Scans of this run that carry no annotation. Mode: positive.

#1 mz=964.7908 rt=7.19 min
STRONG (>15%): 413.2664; 574.5167; 964.7908 | WEAK (<15%): 534.5234

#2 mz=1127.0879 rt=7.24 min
STRONG (>15%): 574.5148; 575.5186

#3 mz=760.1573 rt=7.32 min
STRONG (>15%): 579.5310; 742.5334 | WEAK (<15%): 164.0079; 601.5175; 699.4911

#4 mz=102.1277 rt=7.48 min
STRONG (>15%): 60.0469; 60.0838; 102.1292 | WEAK (<15%): 59.9001

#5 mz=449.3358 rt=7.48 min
STRONG (>15%): 59.0628; 149.0233; 391.2815; 413.2651; 436.3427; 449.3376 | WEAK (<15%): 167.0335; 209.0867; 279.1567; 301.1457; 391.3174

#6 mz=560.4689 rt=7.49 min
STRONG (>15%): 329.2140; 515.4121; 532.4407; 560.4695 | WEAK (<15%): 143.0161; 347.2266; 413.2651; 413.2840; 436.3349; 449.3371; 532.3461; 532.3908; 543.4135

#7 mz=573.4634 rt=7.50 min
STRONG (>15%): 59.0619; 560.4684; 573.4630 | WEAK (<15%): 329.2207; 515.4111; 543.4074; 556.4236; 560.5315

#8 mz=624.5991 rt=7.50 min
STRONG (>15%): 556.4413; 573.4658; 624.6074 | WEAK (<15%): 59.0640; 412.3473; 413.2650; 543.4103; 560.4671; 560.4941; 573.3653; 573.5554; 573.6289

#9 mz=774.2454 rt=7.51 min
STRONG (>15%): 184.0730; 355.0697; 371.1002; 601.5161; 624.6052; 762.5968; 763.6006; 764.5067; 764.6071; 774.2458 | WEAK (<15%): 146.9829; 359.0257; 445.1195; 573.4729; 579.5374; 624.5621; 726.5070; 764.5315

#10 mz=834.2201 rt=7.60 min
STRONG (>15%): 184.0730; 762.5997; 817.1907; 834.2161 | WEAK (<15%): 239.0938; 355.0705; 534.9711; 549.0246; 608.9907; 623.0382; 697.0551; 711.1092; 727.1415; 785.1281; 799.1804

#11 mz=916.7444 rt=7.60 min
STRONG (>15%): 309.2794; 534.9725; 623.0430; 711.1110; 727.1395; 762.6008; 817.1936; 834.2186; 916.7431 | WEAK (<15%): 239.0952; 418.9931; 475.0041; 478.9613; 489.0564; 608.9865; 697.0591; 785.1200; 799.1885

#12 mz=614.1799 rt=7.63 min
STRONG (>15%): 357.0682; 614.1805 | WEAK (<15%): 239.0943; 240.0957; 241.0923; 285.0101; 287.0084; 299.0613; 301.0598; 303.0573; 355.0705; 356.0706; 358.0685; 359.0659; 375.0804; 419.0335; 422.9896; 581.1276

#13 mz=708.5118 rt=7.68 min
STRONG (>15%): 551.3280; 607.3908; 663.4531; 685.4350; 708.5116 | WEAK (<15%): 439.2037; 495.2648

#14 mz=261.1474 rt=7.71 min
STRONG (>15%): 98.9771; 99.9796; 116.9858; 116.9910; 141.0008; 158.0124; 176.0227; 177.0076; 177.0428; 177.0625; 178.0108; 178.0484; 195.0290; 195.0518; 219.0346; 220.0991; 238.0679; 244.1464

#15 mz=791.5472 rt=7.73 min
STRONG (>15%): 129.1020; 579.5378; 764.5886; 791.5468 | WEAK (<15%): 87.0557; 184.0735; 663.4550

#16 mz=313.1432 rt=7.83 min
STRONG (>15%): 91.0554; 149.0229; 205.0846; 313.1477 | WEAK (<15%): 65.0389; 133.1011; 142.0878; 230.0650; 296.1949

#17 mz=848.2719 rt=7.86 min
STRONG (>15%): 355.0697; 371.1005; 579.5334; 694.5367; 848.2714 | WEAK (<15%): 299.0614; 359.0301; 429.0886; 445.1194; 503.1057; 519.1371; 593.1617

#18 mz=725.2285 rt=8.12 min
STRONG (>15%): 59.0627; 712.2345; 725.2288 | WEAK (<15%): 335.1259

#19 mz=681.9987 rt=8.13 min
STRONG (>15%): 553.3280; 608.3958; 609.3937; 664.4602; 665.4625 | WEAK (<15%): 88.1134; 159.1213; 292.1989; 347.8750; 355.0732; 384.1470; 496.2659; 496.2854; 497.2760; 533.9489; 552.3303; 592.3799; 621.8887

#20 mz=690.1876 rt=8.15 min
STRONG (>15%): 690.1908 | WEAK (<15%): 227.0391; 241.0919; 301.0619; 357.0670; 358.0689; 359.0662; 360.0631; 361.0252; 362.0260; 363.0250; 364.0226; 431.0873; 432.0860; 433.0853; 434.0850; 435.0853; 688.1955

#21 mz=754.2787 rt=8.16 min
STRONG (>15%): 88.1133; 690.1844; 754.2808 | WEAK (<15%): 359.0735; 361.0239; 362.0222; 363.0258; 431.0894; 432.0815; 433.0898; 434.0854; 435.0879

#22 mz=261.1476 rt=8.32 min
STRONG (>15%): 98.9757; 99.9801; 116.9854; 139.9992; 158.0117; 159.0167; 159.0313; 177.0073; 177.0423; 195.0174; 195.0524; 196.0213; 196.0580; 201.0590; 201.0757; 219.1121; 220.1041; 244.1477

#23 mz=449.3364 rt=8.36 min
STRONG (>15%): 59.0631; 149.0239; 391.2839; 413.2658; 436.3435; 449.3345 | WEAK (<15%): 167.0362; 279.1588; 301.1414; 436.3023; 436.3679

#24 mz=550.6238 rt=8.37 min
STRONG (>15%): 515.4136; 550.6267 | WEAK (<15%): 143.0159; 149.0618; 329.2139; 421.3563; 445.3952; 476.4165; 477.4212; 477.4303; 478.3898; 490.3837; 532.2922; 532.3918; 532.4072; 532.4331; 532.4763; 533.4661

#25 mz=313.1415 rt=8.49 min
STRONG (>15%): 91.0557; 149.0227; 205.0841; 313.1423 | WEAK (<15%): 65.0392; 88.1141; 127.0875; 143.1532; 155.0877; 167.0309; 169.1030; 170.0431; 170.0771; 205.1041; 212.1259; 295.2256; 296.1993; 307.9642

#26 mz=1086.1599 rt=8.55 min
STRONG (>15%): 965.0307; 1053.1016; 1069.1333; 1086.1598 | WEAK (<15%): 239.0951; 478.3888; 534.9691; 608.9888; 668.9547; 742.9756; 757.0256; 788.8881; 802.9426; 831.0464; 876.9597; 891.0125; 983.0410; 1071.1140

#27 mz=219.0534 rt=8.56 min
STRONG (>15%): 98.9758; 116.9862; 134.9945; 177.0062; 177.0442; 195.0186 | WEAK (<15%): 56.9663; 117.0259; 117.9883; 153.0034; 159.0340; 195.0540

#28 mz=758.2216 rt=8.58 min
STRONG (>15%): 281.0523; 299.0632; 341.0197; 355.0715; 359.0299; 415.0384; 429.0905; 503.1088; 758.2209 | WEAK (<15%): 147.0662; 149.0456; 221.0853; 225.0439; 239.0960; 295.1044; 326.9670; 741.1976; 755.7953

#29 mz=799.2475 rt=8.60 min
STRONG (>15%): 786.2526; 799.2499 | WEAK (<15%): 59.0629; 796.6798

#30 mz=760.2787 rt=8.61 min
STRONG (>15%): 281.0522; 282.0527; 283.0499; 299.0629; 300.0637; 301.0606; 341.0188; 343.0169; 355.0709; 357.0687; 415.0373; 417.0356; 429.0901; 430.0902; 431.0882; 503.1087; 504.1096; 505.1074

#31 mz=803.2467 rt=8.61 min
STRONG (>15%): 413.2679; 763.2142; 803.2460 | WEAK (<15%): 59.0628; 299.0607; 300.0641; 301.0611; 302.0597; 360.0301; 361.0277; 362.0297; 363.0266; 418.0342; 432.0863; 506.1052; 507.1048; 508.1060; 763.6016

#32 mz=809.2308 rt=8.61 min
STRONG (>15%): 413.2664; 763.1771; 763.2139; 803.2455; 809.2299 | WEAK (<15%): 69.0468; 301.0598; 357.0657; 361.0287; 362.0266; 417.0217; 418.0426; 507.0860; 763.2606; 803.5608; 803.6286

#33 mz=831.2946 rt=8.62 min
STRONG (>15%): 88.1131; 828.2985; 831.2989 | WEAK (<15%): 89.1173; 828.6113

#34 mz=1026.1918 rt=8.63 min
STRONG (>15%): 905.0655; 993.1373; 1026.1947 | WEAK (<15%): 221.0842; 239.0954; 475.0044; 534.9706; 594.9374; 608.9893; 668.9581; 683.0086; 728.9227; 742.9748; 816.9946; 831.0466; 919.1157; 923.0745; 1009.1671

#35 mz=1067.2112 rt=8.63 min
STRONG (>15%): 742.9749; 816.9928; 905.0630; 993.1362; 1026.1914; 1067.2177 | WEAK (<15%): 59.0629; 239.0955; 534.9726; 594.9357; 608.9885; 668.9585; 683.0093; 728.9233; 831.0443; 923.0729; 1009.1675; 1011.1509

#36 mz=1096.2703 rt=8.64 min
STRONG (>15%): 88.1131; 905.0613; 1026.1925; 1067.2167; 1096.2610 | WEAK (<15%): 742.9868; 816.9865; 831.0418; 923.0818; 993.1320; 1009.1689

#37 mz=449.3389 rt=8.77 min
STRONG (>15%): 59.0626; 149.0230; 391.2863; 413.2672; 436.3386 | WEAK (<15%): 167.0318; 279.1589; 301.1375

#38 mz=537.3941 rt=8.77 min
STRONG (>15%): 515.4121; 537.3925 | WEAK (<15%): 143.0162; 280.2636; 329.2152; 413.2624; 413.2788; 436.3434; 449.2905; 449.3431; 449.3577; 515.3541; 520.1472; 532.3783; 532.4361; 532.4589; 532.5175; 535.6830

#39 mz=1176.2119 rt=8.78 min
STRONG (>15%): 965.0334; 1053.1036; 1069.1351; 1159.1819; 1176.2108 | WEAK (<15%): 184.0735; 239.0950; 579.5325; 742.9746; 762.5981; 831.0430; 876.9604; 891.0136; 1039.0502; 1071.1169; 1127.1211; 1141.1772

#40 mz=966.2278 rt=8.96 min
STRONG (>15%): 845.0954; 933.1665; 949.1973; 966.2253 | WEAK (<15%): 184.0733; 221.0839; 239.0948; 534.9678; 549.0204; 579.5337; 594.9354; 608.9867; 623.0425; 668.9540; 683.0063; 757.0253; 762.5987; 771.0776

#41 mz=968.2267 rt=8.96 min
STRONG (>15%): 935.1652; 951.1979; 966.2244; 968.2241 | WEAK (<15%): 239.0942; 534.9675; 668.9573; 670.9520; 683.0063; 685.0049; 757.0262; 759.0255; 773.0793; 845.0985; 846.0951; 847.0956; 933.1646; 949.1934

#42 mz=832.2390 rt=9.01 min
STRONG (>15%): 355.0704; 832.2383 | WEAK (<15%): 221.0846; 239.0952; 266.9991; 281.0518; 285.0102; 295.1033; 299.0625; 341.0188; 359.0291; 415.0375; 429.0895; 489.0558; 503.1082; 577.1272; 815.2146; 829.5726

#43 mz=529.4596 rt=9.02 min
STRONG (>15%): 529.4601 | WEAK (<15%): 59.0514; 149.0586; 161.0950; 167.0725; 175.1399; 217.1568; 219.1723; 233.1904; 235.1690; 259.1683; 417.3255; 428.8533; 469.2915; 473.3929; 487.4511; 512.3428; 512.4704

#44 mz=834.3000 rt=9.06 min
STRONG (>15%): 221.0847; 281.0515; 299.0618; 355.0703; 356.0713; 357.0686; 429.0885; 431.0876; 505.1058; 579.1248 | WEAK (<15%): 239.0952; 283.0492; 301.0594; 415.0370; 417.0345; 430.0897; 503.1072; 817.2111

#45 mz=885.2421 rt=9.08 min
STRONG (>15%): 838.2244; 878.2618; 885.2546 | WEAK (<15%): 69.0460; 71.0624; 838.1910

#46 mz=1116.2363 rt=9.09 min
STRONG (>15%): 905.0621; 993.1330; 1009.1627; 1099.2131; 1116.2404 | WEAK (<15%): 239.0958; 608.9885; 683.0020; 728.9183; 742.9736; 816.9918; 831.0434; 902.3124; 923.0721; 1011.1440; 1081.2070

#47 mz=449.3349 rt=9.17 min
STRONG (>15%): 59.0624; 449.3375 | WEAK (<15%): 366.1779

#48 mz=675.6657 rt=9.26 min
STRONG (>15%): 360.3515; 640.6261; 642.2772 | WEAK (<15%): 281.2846; 638.5800; 641.6910; 641.9109; 642.0696; 642.1080; 642.4753; 642.6655; 642.8760; 658.6382; 675.6631

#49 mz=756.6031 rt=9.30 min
STRONG (>15%): 696.5900; 756.6045 | WEAK (<15%): 337.2407; 355.2510; 373.2631; 581.5375; 638.6136; 664.6445

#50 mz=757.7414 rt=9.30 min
STRONG (>15%): 100.1132; 355.2525; 356.2551; 373.2630; 696.5876; 697.5878; 757.7426 | WEAK (<15%): 337.2402; 374.2669; 397.2952; 398.2999; 415.0359; 415.3049; 416.3120; 429.0872; 636.5363; 664.6488; 715.6012

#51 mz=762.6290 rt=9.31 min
STRONG (>15%): 184.0733; 680.6198; 757.6096 | WEAK (<15%): 355.2529; 696.5844; 697.5872; 702.6008; 757.7445; 758.2217

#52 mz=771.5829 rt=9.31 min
STRONG (>15%): 680.6201; 762.6057; 771.5803 | WEAK (<15%): 184.0734; 370.2244; 431.2823; 640.6235; 702.6084; 711.5589; 757.6115

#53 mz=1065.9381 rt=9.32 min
STRONG (>15%): 391.2844; 640.6280; 675.6651; 1065.9409 | WEAK (<15%): 149.0236; 167.0336; 279.1592; 360.3542; 762.6040; 771.5800

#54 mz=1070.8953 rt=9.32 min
STRONG (>15%): 391.2831; 413.2663; 640.6287; 680.6198; 1070.8951 | WEAK (<15%): 675.6652; 1065.9430

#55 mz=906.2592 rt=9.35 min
STRONG (>15%): 355.0706; 429.0886; 906.2560 | WEAK (<15%): 221.0847; 225.0429; 239.0952; 281.0518; 295.1036; 299.0622; 341.0188; 359.0293; 415.0370; 489.0553; 503.1078; 577.1259; 651.1444; 889.2324; 903.3509

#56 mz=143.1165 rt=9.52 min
STRONG (>15%): 59.0637; 60.0468; 84.0821; 101.1085; 102.0932; 125.1077; 130.1563; 143.1186 | WEAK (<15%): 58.0663; 60.0594; 84.0925; 119.0209

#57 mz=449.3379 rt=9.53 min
STRONG (>15%): 59.0625; 149.0227; 391.2850; 413.2649; 436.3402 | WEAK (<15%): 102.1270; 167.0337; 247.1192; 279.1560; 301.1450; 391.3151

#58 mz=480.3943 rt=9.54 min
STRONG (>15%): 88.1128; 478.3885; 480.3900 | WEAK (<15%): 89.1156; 90.1182; 413.2717; 449.3585; 478.3239; 478.7052

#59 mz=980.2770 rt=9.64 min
STRONG (>15%): 355.0701; 429.0880; 503.1071; 980.2740 | WEAK (<15%): 221.0843; 225.0426; 239.0946; 281.0513; 295.1032; 299.0621; 341.0182; 359.0284; 369.1214; 415.0364; 725.1621; 963.2507; 963.7267; 977.1299

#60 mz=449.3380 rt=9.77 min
STRONG (>15%): 59.0626; 391.2835; 436.3415; 449.3428 | WEAK (<15%): 102.1281; 149.0224; 167.0376; 279.1623; 436.2728

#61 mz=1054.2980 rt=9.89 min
STRONG (>15%): 355.0698; 429.0887; 503.1074; 1054.2933 | WEAK (<15%): 221.0844; 225.0426; 239.0950; 281.0512; 295.1032; 299.0621; 341.0180; 359.0284; 369.1223; 415.0370; 489.0554; 577.1262; 1037.2716; 1050.9171

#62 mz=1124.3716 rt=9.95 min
STRONG (>15%): 88.1129; 1100.3220; 1124.3722 | WEAK (<15%): 88.0768; 1082.3406

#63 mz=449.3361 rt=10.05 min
STRONG (>15%): 59.0621; 149.0218; 391.2849; 436.3401; 449.3393 | WEAK (<15%): 59.0907; 167.0258; 279.1638; 335.2036; 346.8891; 377.1809; 395.3006; 407.2055; 413.1337; 436.3003

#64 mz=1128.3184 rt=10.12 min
STRONG (>15%): 355.0699; 429.0882; 503.1080; 1111.2894; 1128.3108 | WEAK (<15%): 221.0847; 239.0952; 281.0517; 295.1038; 299.0624; 341.0186; 359.0287; 369.1223; 415.0372; 577.1268; 651.1453; 1095.2572; 1124.6947

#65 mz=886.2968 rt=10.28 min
STRONG (>15%): 413.2641; 581.8336; 613.8907; 886.2948 | WEAK (<15%): 301.1383; 580.8284; 582.8389; 612.8846; 614.8906

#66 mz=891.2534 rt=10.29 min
STRONG (>15%): 581.8340; 886.2928; 891.2476 | WEAK (<15%): 580.8276; 582.8298; 602.8062; 612.8773; 613.8889; 614.8971; 886.2203; 888.4119

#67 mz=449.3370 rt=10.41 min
STRONG (>15%): 59.0625; 449.3413 | WEAK (<15%): 88.1156; 102.1297; 344.9724; 414.3315

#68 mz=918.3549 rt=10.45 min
STRONG (>15%): 612.8847; 613.8902; 614.8976; 918.3489 | WEAK (<15%): 611.9236; 615.3138; 615.3456; 615.5107; 615.7010; 615.8956; 915.4100

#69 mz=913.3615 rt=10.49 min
STRONG (>15%): 608.8627; 609.8691; 610.8752; 611.8811; 612.8876 | WEAK (<15%): 607.8556; 613.8929; 910.3939

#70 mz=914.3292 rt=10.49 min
STRONG (>15%): 609.8689; 610.8752; 611.8812; 612.8880; 914.3280 | WEAK (<15%): 608.8627; 613.8934; 614.8978; 911.3927

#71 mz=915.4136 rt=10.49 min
STRONG (>15%): 609.8672; 610.8735; 611.8803; 612.8860; 613.8936 | WEAK (<15%): 614.8967; 912.4017

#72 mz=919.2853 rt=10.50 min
STRONG (>15%): 612.8870; 613.8914; 614.8953; 615.9049 | WEAK (<15%): 610.8716; 611.8797; 616.5139; 916.4067

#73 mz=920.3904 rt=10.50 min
STRONG (>15%): 613.8935; 614.8966; 615.8998 | WEAK (<15%): 612.8852; 616.9037; 917.4041

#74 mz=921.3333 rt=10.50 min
STRONG (>15%): 613.8929; 614.8965; 615.9004; 616.9034 | WEAK (<15%): 612.8880; 918.3611

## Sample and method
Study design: Mouse dams were fed control, Mediterranean or Western high-fat diets, with or without bisphenol A, before and during pregnancy and lactation. Offspring were weaned onto control diet and their plasma was profiled by untargeted LC-MS at 10 months. The study asks whether prenatal diet affects metabolic programming.
Run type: standard
Material: lipid standards
Title: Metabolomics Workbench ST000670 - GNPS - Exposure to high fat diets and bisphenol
